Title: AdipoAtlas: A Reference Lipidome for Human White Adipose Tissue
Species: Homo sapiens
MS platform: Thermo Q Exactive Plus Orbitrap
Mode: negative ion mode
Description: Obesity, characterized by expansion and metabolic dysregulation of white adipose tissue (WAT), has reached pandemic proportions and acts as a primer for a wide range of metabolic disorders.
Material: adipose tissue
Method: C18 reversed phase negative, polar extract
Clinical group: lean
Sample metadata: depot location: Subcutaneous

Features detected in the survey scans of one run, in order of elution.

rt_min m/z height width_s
12.67 780.826 4.6e4 20
12.68 520.850 6.9e4 30
12.68 167.837 4.6e4 24
12.69 234.761 1.1e5 23
12.69 666.842 6.1e4 24
12.70 364.878 4.5e4 23
12.71 228.903 5.1e4 29
12.71 380.863 4.1e4 27
12.71 574.849 4.0e4 24
12.74 302.899 5.7e4 28
12.75 507.350 6.2e4 10
12.80 158.978 6.9e5 34
12.80 593.406 1.2e5 12
12.80 409.311 8.7e4 10
12.86 681.474 5.7e4 15
12.87 827.478 1.6e5 17
12.87 986.528 1.5e5 11
12.87 895.466 8.2e4 18
12.87 173.926 4.8e4 208
12.88 631.479 6.0e4 13
12.88 609.521 5.3e4 10
12.88 594.409 4.6e4 9
12.89 216.937 4.1e4 5
12.89 821.461 4.1e4 16
12.90 842.520 8.1e4 11
12.90 1054.516 6.0e4 10
12.91 206.973 4.8e5 117
12.91 759.491 3.2e5 17
12.91 511.238 1.2e5 9
12.92 963.453 4.7e4 17
12.92 918.541 5.4e5 11
12.92 840.525 2.6e5 11
12.92 804.547 1.9e5 10
12.92 908.512 5.9e4 11
12.93 987.532 8.2e4 11
12.93 867.544 4.8e4 11
12.99 310.931 6.7e5 4
12.99 216.937 4.1e4 3
13.13 717.519 4.5e4 16
13.14 169.833 4.2e4 12
13.15 311.934 6.2e4 162
13.17 216.937 6.3e4 21
13.31 824.476 3.3e5 10
13.31 681.472 1.7e5 12
13.31 818.459 4.3e4 8
13.32 757.491 5.8e5 11
13.32 642.493 2.3e5 10
13.32 802.478 2.1e5 12
13.32 746.459 1.5e5 11
13.32 814.447 5.5e4 11
13.32 210.884 4.7e4 11
13.32 826.482 4.3e4 10
13.34 705.491 4.3e5 12
13.35 825.479 1.4e5 10
13.35 750.423 5.2e4 12
13.35 740.463 4.4e4 9
13.35 748.455 4.2e4 12
13.35 740.394 4.1e4 12
13.35 804.484 4.0e4 11
13.36 682.475 4.8e4 10
13.36 446.377 4.1e4 10
13.44 379.922 8.6e4 120
13.49 504.865 1.6e5 106
13.50 104.954 1.6e5 178
13.50 566.834 4.0e4 65
13.52 146.966 1.4e5 58
13.53 119.947 1.1e5 81
13.53 172.958 7.3e4 7
13.53 574.849 4.4e4 96
13.55 322.904 1.9e5 188
13.55 226.963 7.7e4 61
13.56 102.957 4.7e5 183
13.56 594.854 5.2e4 99
13.58 218.934 4.1e4 54
13.59 264.934 5.6e4 150
13.59 326.904 4.1e4 91
13.60 284.925 5.4e4 88
13.62 148.950 6.8e4 155
13.62 500.853 4.7e4 19
13.62 354.909 4.7e4 83
13.63 244.888 6.4e4 84
13.63 317.951 9.8e4 189
13.63 246.936 4.0e4 80
13.67 352.912 8.1e4 87
13.67 230.900 4.0e4 54
13.69 216.937 6.9e4 21
13.71 134.866 4.4e5 4
13.72 432.865 4.6e4 95
13.75 243.953 4.2e4 47
13.77 374.906 2.4e5 108
13.78 216.937 7.4e4 26
13.78 520.850 7.3e4 106
13.78 380.863 4.0e4 86
13.80 312.876 5.6e4 77
13.80 498.848 4.6e4 77
13.82 368.890 2.3e5 113
13.82 576.864 1.7e5 111
13.82 578.869 1.2e5 86
13.82 536.884 9.0e4 105
13.82 582.881 3.7e5 109
